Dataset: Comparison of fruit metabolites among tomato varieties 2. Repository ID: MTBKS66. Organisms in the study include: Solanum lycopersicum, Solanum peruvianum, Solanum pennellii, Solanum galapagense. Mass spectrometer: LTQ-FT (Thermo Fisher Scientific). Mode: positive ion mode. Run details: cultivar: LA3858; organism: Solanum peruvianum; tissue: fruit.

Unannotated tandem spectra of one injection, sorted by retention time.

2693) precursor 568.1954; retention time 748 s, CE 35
(284.0931 10000)
(285.1352 8687)
(407.2324 392)
(480.3811 352)
(488.0270 556)
(517.0732 426)
(522.3005 889)
(541.8578 759)

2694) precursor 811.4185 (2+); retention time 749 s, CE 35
(666.1813 936)
(666.9340 385)
(679.7991 972)
(680.4590 4106)
(681.4154 317)
(722.7766 793)
(728.5383 442)
(736.9164 10000)
(737.9416 539)
(788.3924 1923)
(789.1484 502)
(793.6378 741)
(995.3494 377)
(1065.4972 316)
(1066.4525 467)
(1164.5354 679)
(1165.5127 1586)
(1166.4846 460)
(1222.5212 664)
(1223.4839 340)

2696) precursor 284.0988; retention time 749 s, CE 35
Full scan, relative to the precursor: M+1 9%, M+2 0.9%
(152.0655 10000)

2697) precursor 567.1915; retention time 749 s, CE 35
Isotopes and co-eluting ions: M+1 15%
(284.0180 10000)

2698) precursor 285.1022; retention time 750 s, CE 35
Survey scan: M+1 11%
(152.0838 8315)
(153.0479 10000)

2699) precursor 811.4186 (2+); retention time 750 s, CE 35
(665.8194 408)
(666.5019 1044)
(679.7934 587)
(680.4616 4397)
(723.0458 1215)
(736.9094 10000)
(737.8977 519)
(788.3658 1530)
(789.1073 751)
(793.6093 668)
(1065.4866 352)
(1066.4751 669)
(1164.5330 847)
(1165.5178 1766)
(1166.5157 559)
(1222.6138 837)

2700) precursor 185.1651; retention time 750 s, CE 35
(81.0967 357)
(121.1621 10000)
(129.1701 637)
(149.1673 9707)

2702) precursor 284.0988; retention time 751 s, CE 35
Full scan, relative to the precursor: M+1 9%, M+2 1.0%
(152.0759 10000)

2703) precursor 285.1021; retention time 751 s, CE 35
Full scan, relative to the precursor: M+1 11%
(152.0973 8618)
(153.0898 10000)

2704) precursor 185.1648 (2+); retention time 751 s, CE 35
(121.1839 439)
(149.1800 517)
(167.6876 1566)
(176.4461 10000)
(203.2548 895)

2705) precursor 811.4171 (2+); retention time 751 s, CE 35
(666.2625 1141)
(680.2239 4238)
(680.9832 1605)
(722.7687 1154)
(723.5864 301)
(727.9776 616)
(736.8176 10000)
(737.5513 2585)
(788.3315 1608)
(789.0984 679)
(793.5543 948)
(995.3401 378)
(1065.4117 480)
(1066.5220 636)
(1164.4988 630)
(1165.5698 1614)
(1166.5980 661)
(1221.8269 489)
(1222.5906 545)

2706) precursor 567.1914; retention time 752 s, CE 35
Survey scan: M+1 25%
(284.1582 10000)
(357.3930 458)
(376.3245 404)
(469.4572 344)
(480.0051 543)
(501.7699 904)
(509.8947 371)
(510.5313 634)
(533.3121 405)
(539.2812 305)
(540.1352 771)
(549.2640 1052)

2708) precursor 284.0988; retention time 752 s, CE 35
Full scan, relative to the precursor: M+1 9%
(152.0988 10000)

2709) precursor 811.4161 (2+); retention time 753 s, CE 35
(665.7869 363)
(666.5208 1364)
(680.2626 5889)
(681.0179 1826)
(722.8205 1322)
(723.5909 390)
(736.7534 10000)
(737.5534 3652)
(788.5255 1971)
(793.5417 880)
(994.3188 328)
(995.4693 381)
(1065.4438 335)
(1066.5573 920)
(1164.4717 970)
(1165.4685 1857)
(1166.5588 693)
(1221.5938 400)
(1222.5150 685)
(1223.6602 378)

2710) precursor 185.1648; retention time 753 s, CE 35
(149.1880 10000)
(178.2255 309)

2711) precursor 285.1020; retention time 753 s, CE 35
(152.0863 8530)
(153.0776 10000)

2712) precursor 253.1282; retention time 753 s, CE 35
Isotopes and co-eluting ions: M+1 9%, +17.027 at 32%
(85.0490 1131)
(91.0955 1384)
(127.0335 1339)
(136.0276 3784)
(145.0766 3984)
(157.1131 492)
(163.0013 10000)
(168.9603 770)
(199.0299 2837)
(207.2232 436)
(208.1993 958)
(217.0517 2388)
(222.8477 465)
(226.1906 323)
(235.0753 2277)
(236.0410 2181)
(243.7269 1721)

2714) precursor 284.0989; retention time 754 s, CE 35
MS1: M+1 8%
(152.0325 10000)

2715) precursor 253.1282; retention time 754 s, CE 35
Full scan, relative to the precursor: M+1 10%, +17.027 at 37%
(85.0081 838)
(91.0973 1271)
(127.1250 1018)
(136.1316 2251)
(145.0848 4541)
(157.1329 652)
(163.0183 10000)
(169.1821 807)
(199.1465 2129)
(207.1597 657)
(208.1914 705)
(217.0228 2305)
(235.1215 1954)
(236.1532 795)

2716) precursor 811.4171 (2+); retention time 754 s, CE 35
(308.3956 311)
(666.2419 991)
(666.9257 351)
(671.5724 431)
(680.2446 5303)
(680.9283 1780)
(722.9443 1384)
(728.3047 707)
(736.7789 10000)
(737.4531 3108)
(788.3312 1803)
(788.9800 843)
(793.6623 961)
(794.4761 301)
(995.4297 515)
(1065.4712 558)
(1066.4968 602)
(1164.6692 1181)
(1165.5408 1681)
(1166.5967 573)
(1221.5640 347)
(1222.5315 736)

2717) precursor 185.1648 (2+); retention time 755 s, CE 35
(121.2302 525)
(149.1067 460)
(167.6377 1133)
(176.4836 10000)
(203.2659 914)

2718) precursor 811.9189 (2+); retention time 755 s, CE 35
(666.1805 1041)
(667.0291 1323)
(671.6561 324)
(680.2810 3718)
(681.0660 5249)
(722.6856 878)
(723.5214 1641)
(728.1826 892)
(728.9418 679)
(736.6204 4368)
(737.3327 10000)
(737.9752 3267)
(788.8257 3069)
(789.5454 778)
(794.1393 1567)
(802.6839 443)
(1065.4150 454)
(1066.5905 653)
(1067.5016 593)
(1164.6025 977)
(1165.5354 1439)
(1166.5045 2098)
(1167.5654 657)
(1222.5219 597)
(1223.5823 1045)

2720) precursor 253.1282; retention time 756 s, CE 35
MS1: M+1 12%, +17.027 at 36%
(85.1084 1083)
(90.8719 1376)
(127.1453 1368)
(145.1051 4500)
(157.1364 472)
(163.0009 10000)
(169.0112 757)
(199.0560 3076)
(207.2354 818)
(208.1945 317)
(216.9937 2413)
(234.9842 952)
(244.0321 427)

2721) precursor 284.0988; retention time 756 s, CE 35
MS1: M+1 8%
(152.0376 10000)

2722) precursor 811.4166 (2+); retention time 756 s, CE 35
(666.2680 949)
(666.9874 368)
(679.7485 602)
(680.4479 5098)
(722.8319 931)
(723.5601 396)
(728.1301 613)
(736.7449 10000)
(737.4799 3638)
(788.5165 2065)
(793.2636 512)
(794.0082 777)
(995.5511 427)
(1066.4695 629)
(1164.6542 988)
(1165.5626 1740)
(1166.5638 666)
(1221.5791 340)
(1222.5632 728)
(1223.6316 312)

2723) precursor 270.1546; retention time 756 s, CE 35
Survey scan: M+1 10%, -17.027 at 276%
(138.0829 1094)
(149.9050 1464)
(156.0931 813)
(169.1212 1283)
(172.9906 606)
(176.1099 799)
(180.1819 619)
(193.1836 904)
(197.9947 517)
(204.0703 6802)
(206.0099 5664)
(210.0372 480)
(216.2192 754)
(224.1352 2793)
(224.8047 569)
(226.0020 919)
(227.1993 1770)
(233.1212 2715)
(239.9415 1210)
(241.9852 10000)
(242.9734 549)
(247.3078 850)
(252.1598 6870)
(253.0878 5469)
(255.1066 729)
(258.1063 1317)
(260.7959 3618)
(262.1603 2778)

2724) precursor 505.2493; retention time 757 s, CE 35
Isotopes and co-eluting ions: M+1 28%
(253.0776 10000)
(307.1694 612)
(319.2556 1112)
(357.1306 369)
(391.3098 362)
(414.8270 1532)
(447.7920 845)
(462.3158 540)
(481.3415 909)
(487.1857 822)
(491.5157 331)

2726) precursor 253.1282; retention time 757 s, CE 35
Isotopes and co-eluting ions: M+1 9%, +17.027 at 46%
(90.9944 1887)
(127.0670 2361)
(136.1690 1130)
(145.0120 5928)
(151.0898 751)
(157.1338 1080)
(163.0296 10000)
(168.9829 936)
(172.1434 313)
(197.1218 1549)
(199.1156 3999)
(207.0791 952)
(208.2086 2007)
(209.2171 693)
(216.9941 2949)
(223.8224 876)
(233.7579 493)
(235.0169 2632)
(236.0191 685)
(244.2781 649)

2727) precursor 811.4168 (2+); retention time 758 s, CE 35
(308.2553 444)
(666.2174 1832)
(666.9850 337)
(679.9078 1477)
(680.5685 5337)
(722.9429 1776)
(728.0284 908)
(736.7682 10000)
(737.4818 3608)
(788.6156 2966)
(793.2657 535)
(794.0119 942)
(995.4060 489)
(1065.6177 569)
(1066.4579 789)
(1164.6030 751)
(1165.4695 2111)
(1166.5637 765)
(1222.5431 813)
(1223.5474 378)

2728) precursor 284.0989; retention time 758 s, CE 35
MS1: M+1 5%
(152.0992 10000)

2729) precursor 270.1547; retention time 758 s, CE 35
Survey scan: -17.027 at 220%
(136.1468 1888)
(137.1401 2063)
(158.0450 672)
(166.1844 616)
(168.1369 482)
(169.0351 327)
(177.1625 1201)
(181.0582 570)
(184.9315 597)
(194.9564 687)
(200.2166 313)
(204.0060 7969)
(206.0493 1692)
(207.1527 674)
(224.0291 4111)
(225.0055 2776)
(226.0821 921)
(227.2003 1724)
(229.1828 1943)
(233.2336 574)
(242.0839 10000)
(252.1826 9160)
(253.1453 8706)
(254.8000 665)

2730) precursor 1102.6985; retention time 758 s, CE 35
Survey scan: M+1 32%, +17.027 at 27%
(339.3345 571)
(392.2216 344)
(485.1271 879)
(486.2587 955)
(487.3098 579)
(536.2964 429)
(607.3560 618)
(608.3007 859)
(633.1085 480)
(647.2614 1103)
(648.3406 1870)
(665.2682 6777)
(666.3730 10000)
(835.3702 361)
(860.4288 361)
(891.3762 428)
(892.3534 745)
(893.2473 940)
(971.5446 500)
(1044.4934 1902)
(1074.5272 458)
(1084.5334 3296)

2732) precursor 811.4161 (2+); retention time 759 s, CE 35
(666.5397 1272)
(680.2231 4836)
(680.9771 1367)
(722.8143 1354)
(723.4795 339)
(728.5961 374)
(736.7147 10000)
(737.5384 2712)
(788.4692 2175)
(793.1589 485)
(793.9777 656)
(801.7648 302)
(995.5307 373)
(1065.3636 376)
(1066.4550 668)
(1164.4673 833)
(1165.5107 1927)
(1166.5280 641)
(1221.5358 482)
(1222.5269 833)

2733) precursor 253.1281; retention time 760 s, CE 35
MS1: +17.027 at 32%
(85.1062 386)
(97.0499 732)
(109.0807 812)
(127.1517 1539)
(145.0784 4268)
(147.1431 439)
(150.8734 359)
(162.9778 10000)
(169.0741 1254)
(174.9022 665)
(195.0753 424)
(197.1715 1918)
(199.0286 1908)
(207.1110 2666)
(208.1904 4041)
(209.1441 1067)
(211.0687 362)
(212.0244 362)
(217.1839 3445)
(235.0968 4541)
(236.0943 548)
(244.0878 2915)
(245.8981 645)

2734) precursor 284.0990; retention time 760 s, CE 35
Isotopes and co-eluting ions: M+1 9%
(105.0904 357)
(152.0512 10000)
(266.2176 314)
(267.0526 515)

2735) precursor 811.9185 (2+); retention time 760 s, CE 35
(308.2017 366)
(666.2393 859)
(666.9689 1270)
(680.5952 7842)
(681.5068 1708)
(723.0939 1628)
(724.0679 459)
(728.5687 716)
(736.6705 3784)
(737.3020 10000)
(737.9496 2240)
(788.9534 2632)
(793.8204 737)
(794.4702 990)
(802.5418 605)
(1065.5375 461)
(1066.4392 614)
(1067.3956 865)
(1164.4819 749)
(1165.5071 1456)
(1166.5336 1846)
(1167.5349 381)
(1221.5419 426)
(1222.5684 485)
(1223.5305 657)

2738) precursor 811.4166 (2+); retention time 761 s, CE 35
(666.2261 966)
(666.9716 356)
(680.2664 4321)
(680.9622 1494)
(722.8195 1483)
(723.5199 427)
(728.2964 522)
(736.8194 10000)
(737.5427 2468)
(788.4919 2495)
(793.6606 1000)
(794.5720 353)
(802.0598 408)
(994.4907 328)
(995.5139 372)
(1065.3904 496)
(1066.5018 890)
(1067.6016 358)
(1164.5481 676)
(1165.5371 1621)
(1166.5234 656)
(1222.5657 616)
(1223.4458 360)

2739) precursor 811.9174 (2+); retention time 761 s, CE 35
(666.6829 1478)
(667.5270 307)
(680.1666 2426)
(680.9330 4873)
(722.8841 731)
(723.5911 1042)
(728.7700 493)
(736.7206 3904)
(737.4764 10000)
(738.4169 320)
(788.7820 1956)
(789.3868 550)
(794.1636 1415)
(802.6425 616)
(995.4766 367)
(1066.4996 723)
(1067.4708 485)
(1164.5400 549)
(1165.5349 1310)
(1166.5460 1472)
(1167.5234 327)
(1222.5333 430)
(1223.5658 607)

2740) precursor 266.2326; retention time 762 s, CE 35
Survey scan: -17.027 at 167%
(166.1504 942)
(167.0768 403)
(174.1128 725)
(202.1672 3701)
(220.1492 2367)
(221.0087 433)
(221.9380 347)
(224.9916 404)
(230.1894 553)
(237.9706 10000)
(239.1365 586)
(247.9813 1541)
(248.9751 920)
(249.8348 336)
(250.9413 390)

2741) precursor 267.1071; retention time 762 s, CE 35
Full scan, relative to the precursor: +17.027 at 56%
(105.0008 540)
(109.0775 542)
(136.0897 387)
(141.1108 809)
(154.9329 314)
(168.1602 581)
(174.9776 574)
(197.1710 627)
(200.7959 482)
(201.9443 323)
(202.9795 2302)
(204.0699 1141)
(221.0388 812)
(225.2267 1215)
(231.1752 1306)
(235.1762 1078)
(238.0590 1478)
(238.9161 3950)
(240.0019 2642)
(241.1151 394)
(247.1030 491)
(249.1170 10000)
(250.2210 1476)
(251.2967 1661)
(257.9835 5601)

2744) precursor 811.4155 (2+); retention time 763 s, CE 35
(666.2009 1296)
(666.9372 439)
(680.2319 5303)
(680.9611 1627)
(722.7642 1124)
(723.6351 628)
(728.1728 721)
(736.7380 10000)
(737.4897 3066)
(788.4290 2200)
(793.6006 1340)
(802.0483 413)
(994.4534 305)
(995.4295 429)
(1065.3708 569)
(1066.5319 706)
(1164.5182 749)
(1165.5552 1643)
(1166.4984 676)
(1221.6354 581)
(1222.5649 620)
(1223.5542 389)

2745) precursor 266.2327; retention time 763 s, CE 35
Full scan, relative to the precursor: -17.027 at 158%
(136.1373 434)
(166.1250 1125)
(167.0748 988)
(173.9682 731)
(192.1338 545)
(195.0058 638)
(202.0881 7510)
(203.1673 671)
(220.1367 2720)
(223.0720 401)
(225.2074 414)
(230.1590 869)
(237.9585 10000)
(239.0864 500)
(248.1012 2465)
(249.1217 993)
(250.9302 950)
(257.1671 1931)
(258.0756 1011)

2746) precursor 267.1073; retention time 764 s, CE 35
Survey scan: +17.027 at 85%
(87.0764 624)
(105.1285 881)
(147.1208 360)
(149.9792 431)
(155.0867 482)
(166.8915 1781)
(177.0713 478)
(178.8002 697)
(191.2135 529)
(201.1519 524)
(202.0527 599)
(203.1552 4114)
(211.0487 434)
(216.1332 392)
(221.0877 2251)
(223.1190 634)
(225.9272 946)
(234.8206 2489)
(238.8543 6704)
(240.0486 3577)
(247.0589 437)
(249.1755 10000)
(250.1465 1091)
(251.0255 998)
(258.8074 406)

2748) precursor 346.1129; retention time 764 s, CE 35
(166.0785 1573)
(184.0490 10000)

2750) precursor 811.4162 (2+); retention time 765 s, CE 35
(666.1815 1100)
(666.9459 410)
(680.2314 3872)
(680.9883 1193)
(722.8480 999)
(723.6960 487)
(728.0386 310)
(736.9442 10000)
(737.9069 420)
(788.3146 1359)
(788.9564 531)
(793.6854 703)
(1065.4192 425)
(1066.4484 688)
(1164.5320 867)
(1165.5627 1556)
(1166.5348 417)
(1221.6443 335)
(1222.5665 583)

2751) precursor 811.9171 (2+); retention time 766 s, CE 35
(666.0034 408)
(666.7186 1028)
(680.0402 1592)
(680.9154 5410)
(723.3025 1230)
(728.6785 341)
(736.6441 2754)
(737.4529 10000)
(738.4782 316)
(789.1536 2167)
(793.7869 539)
(794.4197 737)
(802.5977 479)
(1065.3500 330)
(1066.4133 483)
(1067.3711 417)
(1164.5212 734)
(1165.5244 1119)
(1166.4792 1323)
(1167.6619 329)
(1221.7693 400)
(1222.7001 389)
(1223.5828 696)

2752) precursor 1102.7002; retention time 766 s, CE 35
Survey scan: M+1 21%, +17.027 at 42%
(339.2227 795)
(391.0993 318)
(392.0962 384)
(485.2927 1089)
(486.3148 1708)
(487.2952 347)
(504.1076 459)
(505.2579 307)
(536.1143 359)
(607.2725 534)
(608.3336 1010)
(647.2022 1597)
(648.2903 2211)
(665.2874 5059)
(666.2767 10000)
(746.2146 434)
(835.2808 547)
(892.3157 1101)
(893.2744 539)
(971.3497 399)
(989.5658 576)
(1044.3937 3308)
(1074.4945 396)
(1084.6561 3904)

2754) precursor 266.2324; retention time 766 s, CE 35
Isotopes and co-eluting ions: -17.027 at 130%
(136.0485 306)
(144.0905 316)
(166.1902 563)
(167.0850 513)
(173.9216 784)
(174.8960 339)
(195.1225 1135)
(202.0768 7725)
(220.1619 2102)
(222.9076 624)
(225.2309 331)
(235.8877 473)
(237.9682 10000)
(238.9847 450)
(248.1474 1656)
(249.2003 657)
(250.9620 1372)
(257.0193 1301)
(257.8232 1582)

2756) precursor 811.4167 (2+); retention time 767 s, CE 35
(666.2488 1857)
(667.0674 322)
(680.1774 5063)
(680.9294 1896)
(723.0387 1655)
(728.1562 695)
(736.7680 10000)
(737.4605 3569)
(788.5018 2937)
(793.1441 531)
(794.0085 861)
(801.9222 383)
(994.4612 340)
(1065.3903 479)
(1066.4829 714)
(1164.5812 963)
(1165.5244 1968)
(1166.5599 740)
(1221.4993 300)
(1222.5801 1038)

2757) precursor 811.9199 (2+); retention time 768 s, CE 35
(308.2792 307)
(665.8290 396)
(666.6806 1088)
(667.5192 350)
(679.9540 1294)
(680.7875 5078)
(722.8181 685)
(723.5092 898)
(728.6486 554)
(736.6846 3032)
(737.4349 10000)
(788.8161 1882)
(789.5757 416)
(793.7664 344)
(794.5242 964)
(802.4662 423)
(995.4595 304)
(1065.5614 403)
(1066.4740 427)
(1067.4779 531)
(1164.5347 657)
(1165.5160 967)
(1166.4331 1587)
(1167.5889 315)
(1222.6401 333)
(1223.5562 623)

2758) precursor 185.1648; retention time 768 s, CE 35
(149.1920 10000)
(162.1999 886)
